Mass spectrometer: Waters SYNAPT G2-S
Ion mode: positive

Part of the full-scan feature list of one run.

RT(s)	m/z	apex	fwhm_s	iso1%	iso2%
727	342.356	2.5e3	8	-	-
727	431.225	2.4e3	11	-	-
727	655.559	2.4e3	7	-	-
727	341.837	2.4e3	9	-	-
727	341.972	2.3e3	13	-	-
727	399.321	2.2e3	11	-	-
727	764.507	2.1e3	10	54	-
727	531.399	2.1e3	9	-	-
727	775.470	2.0e3	9	-	-
727	342.462	2.0e3	7	-	-
727	255.141	1.7e3	7	-	-
727	193.194	1.6e3	9	-	-
727	575.495	1.4e3	9	-	-
727	587.496	1.3e3	13	-	-
728	341.660	5.7e3	9	36	-
728	782.562	4.8e3	10	-	-
728	893.451	4.1e3	5	-	-
728	608.390	3.6e3	13	-	-
728	559.268	3.4e3	13	-	-
728	368.385	3.2e3	4	-	-
728	341.888	3.2e3	9	79	-
728	576.295	3.1e3	16	-	-
728	461.236	2.9e3	16	-	-
728	509.452	2.8e3	14	-	-
728	151.148	2.8e3	11	-	-
728	521.451	2.7e3	6	-	-
728	508.378	2.5e3	12	-	-
728	774.542	2.4e3	12	-	-
728	341.943	2.2e3	11	-	-
728	489.268	2.1e3	9	-	-
728	385.772	2.0e3	11	-	-
728	337.270	2.0e3	10	-	-
728	409.242	2.0e3	50	-	-
728	342.198	1.9e3	6	-	-
728	443.265	1.9e3	13	-	-
728	165.163	1.7e3	9	-	-
728	342.619	1.6e3	7	-	-
728	179.178	1.5e3	6	-	-
728	311.255	1.4e3	6	-	-
728	567.301	1.2e3	8	-	-
729	341.765	4.1e3	10	-	-
729	383.308	3.4e3	8	-	-
729	342.087	3.3e3	9	-	-
729	549.480	3.2e3	11	-	-
729	343.219	3.0e3	33	-	-
729	342.016	2.9e3	15	-	-
729	550.449	2.5e3	12	-	-
729	327.216	2.4e3	11	-	-
729	341.822	2.4e3	9	-	-
729	523.467	2.2e3	13	-	-
729	617.315	2.0e3	17	-	-
729	617.506	1.9e3	31	-	-
729	642.523	1.8e3	9	-	-
729	559.399	1.8e3	12	-	-
729	806.564	1.5e3	8	-	-
729	279.230	1.5e3	32	-	-
729	567.369	1.5e3	15	-	-
729	185.076	1.4e3	13	-	-
729	309.276	1.3e3	12	-	-
729	689.539	1.3e3	14	-	-
729	569.379	1.2e3	7	-	-
731	342.045	4.2e3	8	-	-
731	689.554	3.5e3	10	-	-
731	790.538	2.2e3	6	-	-
731	565.359	2.0e3	18	-	-
731	566.358	1.3e3	8	-	-
732	510.350	4.0e3	8	-	-
732	783.563	2.5e3	12	-	-
732	553.380	2.2e3	18	-	-
732	651.379	1.9e3	9	-	-
732	430.297	1.4e3	44	-	-
733	341.195	1.9e3	4	-	-
733	691.426	1.9e3	8	-	-
733	469.323	1.8e3	6	-	-
733	319.222	1.8e3	14	-	-
733	608.377	1.8e3	9	-	-
733	947.582	1.5e3	8	-	-
733	481.281	1.1e3	6	-	-
734	942.631	2.2e3	4	-	-
735	876.519	3.1e3	5	-	-
735	614.441	3.1e3	4	-	-
735	875.507	2.6e3	5	-	-
735	548.367	2.5e3	7	-	-
735	658.468	2.4e3	6	-	-
735	903.556	2.4e3	8	-	-
735	859.520	1.9e3	5	-	-
736	316.011	5.2e3	5	-	-
736	675.160	5.0e3	5	-	-
736	581.105	5.0e3	5	-	-
736	511.330	4.8e3	9	35	-
736	726.542	3.5e3	14	-	-
736	677.172	3.4e3	6	-	-
736	705.168	3.3e3	6	-	-
736	859.536	3.0e3	7	65	-
736	663.186	2.1e3	4	-	-
736	589.349	2.0e3	24	-	-
736	635.361	1.9e3	18	-	-
736	495.164	1.5e3	4	-	-
737	264.266	5.2e3	27	-	-
737	634.163	4.7e3	8	-	-
737	356.291	3.2e3	12	-	-
737	506.354	3.1e3	6	41	-
737	570.416	2.2e3	5	-	-
738	831.478	5.3e3	5	43	-
738	707.425	4.3e3	12	-	-
738	991.458	3.1e3	5	159	-
738	526.389	2.2e3	4	-	-
738	576.299	2.0e3	14	-	-
738	833.519	1.4e3	6	-	-
738	953.426	1.2e3	6	-	-
738	177.126	1.1e3	8	-	-
738	671.556	1.1e3	11	-	-
739	749.493	3.0e3	5	49	-
739	629.525	2.6e3	14	-	-
739	986.497	2.0e3	4	-	-
739	579.327	1.8e3	16	-	-
739	727.555	1.6e3	25	-	-
739	749.509	1.5e3	8	-	-
740	343.283	3.7e3	24	50	-
740	579.317	3.2e3	4	-	-
740	324.324	2.2e3	4	-	-
740	481.274	2.1e3	26	-	-
740	816.495	2.0e3	8	59	-
740	667.409	1.7e3	12	-	-
740	1029.475	1.5e3	39	-	-
740	794.491	1.3e3	17	-	-
741	705.469	5.0e3	5	41	-
741	227.200	2.9e3	9	-	-
741	730.534	2.3e3	12	68	-
741	623.381	1.9e3	31	-	-
741	145.100	1.6e3	10	-	-
741	312.360	1.2e3	66	-	-
741	265.269	1.1e3	10	-	-
742	661.449	5.1e3	6	57	-
742	228.231	4.3e3	8	-	-
742	667.426	2.7e3	14	-	-
742	321.238	2.6e3	9	-	-
742	465.231	1.9e3	24	-	-
742	809.475	1.6e3	12	-	-
742	661.415	1.4e3	6	-	-
742	443.299	1.3e3	14	-	-
742	171.149	8.6e2	8	-	-
743	661.442	4.3e3	8	68	-
743	647.388	1.3e3	7	-	-
743	629.503	1.2e3	4	-	-
743	783.563	1.1e3	10	-	-
743	791.446	8.5e2	8	-	-
743	356.067	7.8e2	7	-	-
744	497.316	4.9e3	4	-	-
744	519.301	2.3e3	6	-	-
744	670.553	2.0e3	33	-	-
744	598.382	1.9e3	8	-	-
744	523.332	1.8e3	11	-	-
744	746.551	1.4e3	6	-	-
744	661.402	1.4e3	28	-	-
744	596.369	1.4e3	11	-	-
744	327.211	1.4e3	14	-	-
744	772.608	1.3e3	5	-	-
745	283.223	3.6e3	5	-	-
745	327.250	3.5e3	4	-	-
745	629.532	2.6e3	8	49	-
745	597.217	2.5e3	11	-	-
745	689.394	2.2e3	11	-	-
745	291.230	2.0e3	12	-	-
745	689.552	1.7e3	15	-	-
746	552.321	2.8e3	14	-	-
746	713.411	2.2e3	4	-	-
746	689.413	2.0e3	9	-	-
746	679.433	1.9e3	8	-	-
746	481.282	1.8e3	6	-	-
746	133.085	1.7e3	16	-	-
746	637.396	1.7e3	6	-	-
746	341.192	1.5e3	26	-	-
746	703.509	1.5e3	14	-	-
746	321.313	1.0e3	8	-	-
746	565.330	9.7e2	11	-	-
747	1084.495	4.0e3	4	141	-
747	452.310	2.4e3	5	-	-
747	529.342	2.0e3	83	-	-
747	255.209	2.0e3	11	-	-
747	791.476	1.9e3	15	-	-
747	359.203	1.8e3	5	-	-
747	553.387	1.7e3	13	-	-
747	285.128	1.4e3	13	-	-
747	247.204	1.2e3	6	-	-
747	579.284	1.2e3	8	-	-
747	261.129	1.0e3	27	-	-
747	677.482	9.5e2	8	-	-
747	521.284	9.2e2	9	-	-
747	393.200	8.5e2	10	-	-
748	313.210	5.3e3	19	-	-
748	315.177	4.7e3	5	-	-
748	327.223	4.3e3	21	-	-
748	597.378	3.8e3	7	-	-
748	396.416	3.3e3	5	-	-
748	271.152	2.9e3	8	-	-
748	552.339	2.6e3	12	-	-
748	402.350	1.9e3	7	-	-
748	411.282	1.9e3	24	-	-
748	455.261	1.5e3	6	-	-
748	757.548	1.3e3	6	-	-
748	549.477	1.2e3	15	-	-
748	381.274	1.2e3	13	-	-
748	775.476	1.2e3	14	-	-
748	493.322	9.7e2	8	-	-
749	691.417	4.1e3	15	38	-
749	305.187	3.1e3	9	-	-
749	581.334	2.2e3	9	-	-
749	550.425	2.2e3	35	-	-
749	403.222	2.1e3	15	-	-
749	227.126	1.6e3	6	-	-
749	700.485	1.5e3	21	-	-
749	331.221	1.5e3	7	-	-
749	667.436	1.4e3	11	-	-
749	597.363	1.3e3	7	-	-
749	235.167	1.0e3	18	-	-
749	311.255	1.0e3	21	-	-
749	680.444	9.5e2	6	-	-
749	629.494	9.1e2	9	-	-
749	575.493	8.2e2	12	-	-
751	659.155	2.6e3	8	-	-
751	465.297	1.7e3	13	-	-
751	174.076	1.5e3	53	-	-
751	105.069	1.4e3	10	-	-
751	623.388	1.1e3	7	-	-
751	848.509	1.1e3	10	-	-
751	511.311	1.0e3	7	-	-
751	119.085	9.6e2	9	-	-
751	575.460	9.1e2	8	-	-
752	552.329	4.4e3	29	-	-
752	996.585	2.2e3	6	-	-
752	742.524	2.1e3	33	-	-
752	535.469	1.5e3	14	-	-
752	764.513	1.5e3	7	72	-
752	659.378	1.3e3	12	-	-
752	1020.766	8.8e2	12	-	-
752	587.497	8.7e2	9	-	-
753	413.295	4.8e3	5	-	-
753	952.564	2.6e3	6	-	-
753	665.389	2.5e3	19	-	-
753	637.410	2.0e3	6	-	-
753	455.340	1.8e3	16	-	-
753	367.332	1.6e3	20	-	-
753	245.136	1.4e3	17	-	-
753	701.413	1.3e3	15	-	-
753	752.513	1.3e3	9	-	-
753	361.363	1.2e3	83	-	-
753	767.326	1.1e3	8	-	-
753	337.269	9.2e2	6	-	-
754	971.551	3.4e3	7	54	-
754	659.391	3.3e3	16	-	-
754	955.578	2.7e3	7	-	-
754	614.477	2.1e3	17	-	-
754	744.576	1.8e3	7	-	-
754	705.397	9.9e2	13	-	-
755	1177.538	3.6e3	4	-	-
755	1186.027	3.2e3	3	-	-
755	652.577	2.3e3	6	-	-
755	909.549	1.8e3	5	-	-
755	727.548	1.5e3	5	-	-
755	717.547	1.5e3	11	-	-
755	363.246	1.5e3	15	-	-
755	677.395	1.5e3	22	-	-
755	875.522	1.5e3	24	-	-
755	385.342	1.4e3	20	-	-
755	709.450	1.2e3	10	-	-
756	452.307	3.2e3	4	-	-
756	864.519	3.2e3	6	67	-
756	553.328	2.9e3	10	-	-
756	708.437	2.6e3	12	-	-
756	523.325	2.3e3	6	-	-
756	620.143	2.1e3	7	-	-
756	730.526	2.1e3	16	-	-
756	597.234	1.5e3	10	-	-
756	225.158	1.4e3	28	-	-
756	635.355	1.4e3	8	-	-
756	299.257	8.0e2	5	-	-
757	820.485	3.2e3	5	-	-
757	700.549	3.0e3	7	63	-
757	535.332	2.4e3	11	-	-
757	482.319	2.3e3	6	-	-
757	327.214	2.3e3	20	-	-
757	736.512	2.0e3	13	-	-
757	700.477	1.7e3	9	-	-
757	780.543	1.5e3	18	-	-
757	425.322	1.5e3	94	-	-
757	481.299	1.4e3	25	-	-
757	702.530	1.4e3	18	-	-
757	533.290	1.1e3	17	-	-
758	657.302	3.2e3	45	34	-
758	754.529	2.2e3	15	-	-
758	661.409	2.0e3	7	-	-
758	381.174	2.0e3	23	-	-
758	833.501	1.6e3	8	-	-
758	677.418	1.2e3	9	-	-
758	342.369	9.9e2	12	-	-
758	507.253	9.0e2	11	-	-
759	647.393	5.5e3	7	36	-
759	182.189	3.5e3	92	-	-
759	692.486	2.8e3	9	43	-
759	708.449	2.7e3	8	-	-
759	323.155	2.0e3	128	-	-
759	723.421	1.2e3	9	-	-
759	621.321	1.2e3	12	-	-
759	282.277	9.9e2	17	-	-
760	723.364	2.5e3	5	-	-
760	677.405	2.3e3	18	-	-
760	687.431	1.4e3	8	-	-
760	621.154	1.3e3	10	-	-
760	451.155	1.3e3	27	-	-
760	703.501	1.2e3	9	-	-
761	696.642	5.2e3	20	51	-
761	648.462	2.7e3	6	-	-
761	450.262	2.1e3	47	-	-
761	604.434	2.1e3	14	-	-
761	607.366	1.9e3	16	-	-
761	527.327	1.7e3	7	-	-
761	733.451	1.6e3	13	-	-
761	677.391	1.4e3	6	-	-
761	309.275	1.3e3	17	-	-
761	243.209	1.1e3	9	-	-
761	351.221	1.1e3	29	-	-
761	173.041	9.7e2	20	-	-
762	325.234	4.7e3	4	-	-
762	565.339	4.5e3	8	-	-
762	549.368	3.6e3	7	-	-
762	437.257	3.3e3	128	-	-
762	605.330	2.8e3	14	-	-
762	138.102	2.4e3	74	-	-
762	644.389	2.3e3	6	-	-
762	582.255	2.2e3	50	-	-
762	141.983	2.1e3	44	-	-
762	833.511	2.1e3	23	-	-
762	692.513	2.0e3	27	-	-
762	187.096	1.9e3	119	-	-
762	760.569	1.8e3	12	68	-
762	648.454	1.7e3	6	-	-
762	661.473	1.3e3	9	-	-
762	609.394	1.3e3	9	-	-
762	755.535	1.2e3	12	-	-
762	701.523	1.2e3	4	-	-
762	637.418	1.2e3	11	-	-
762	365.133	1.1e3	18	-	-
763	565.356	3.9e3	15	-	-
763	376.315	3.5e3	5	-	-
763	656.527	3.2e3	10	42	-
763	336.322	2.5e3	6	-	-
763	733.465	1.9e3	25	-	-
763	847.532	1.8e3	9	-	-
763	721.457	1.7e3	8	-	-
763	380.220	1.7e3	90	-	-
763	751.473	1.7e3	26	-	-
763	483.341	1.6e3	24	-	-
763	727.560	1.6e3	24	-	-
763	661.463	1.5e3	17	-	-
763	639.489	1.3e3	41	-	-
763	233.225	9.3e2	8	-	-
763	467.369	9.3e2	14	-	-
763	793.485	8.9e2	10	-	-
764	155.128	5.0e3	69	-	-
764	429.235	4.4e3	8	-	-
764	100.956	3.4e3	52	-	-
764	685.412	3.2e3	7	-	-
764	716.542	2.7e3	16	-	-
764	111.091	2.5e3	65	-	-
764	697.644	2.3e3	19	-	-
764	595.354	2.2e3	15	-	-
764	381.270	2.1e3	19	-	-
764	523.334	2.0e3	13	-	-
764	677.480	1.9e3	20	-	-
764	335.123	1.4e3	39	-	-
764	597.375	1.1e3	13	-	-
764	321.313	1.1e3	14	-	-
764	511.309	1.1e3	11	-	-
764	169.144	1.1e3	17	-	-
764	783.312	1.1e3	18	-	-
764	496.248	9.3e2	9	-	-
765	732.538	4.6e3	4	-	-
765	341.263	3.5e3	6	-	-
765	124.086	2.7e3	72	-	-
765	693.460	2.2e3	5	-	-
765	657.525	1.8e3	26	-	-
765	161.132	1.5e3	54	-	-
765	415.269	1.3e3	12	-	-
765	127.072	1.2e3	41	-	-
765	543.360	1.2e3	8	-	-
765	149.132	9.9e2	19	-	-
766	537.287	4.9e3	6	-	-
766	139.987	4.7e3	37	-	-
766	469.322	3.8e3	28	-	-
766	612.500	2.9e3	8	-	-
766	114.066	2.4e3	37	-	-
766	115.964	2.0e3	44	-	-
766	126.102	2.0e3	48	-	-
766	629.508	1.9e3	20	-	-
766	705.376	1.7e3	18	-	-
766	647.480	1.6e3	44	-	-
766	215.125	1.6e3	84	-	-
766	551.500	1.4e3	7	-	-
766	171.098	1.3e3	68	-	-
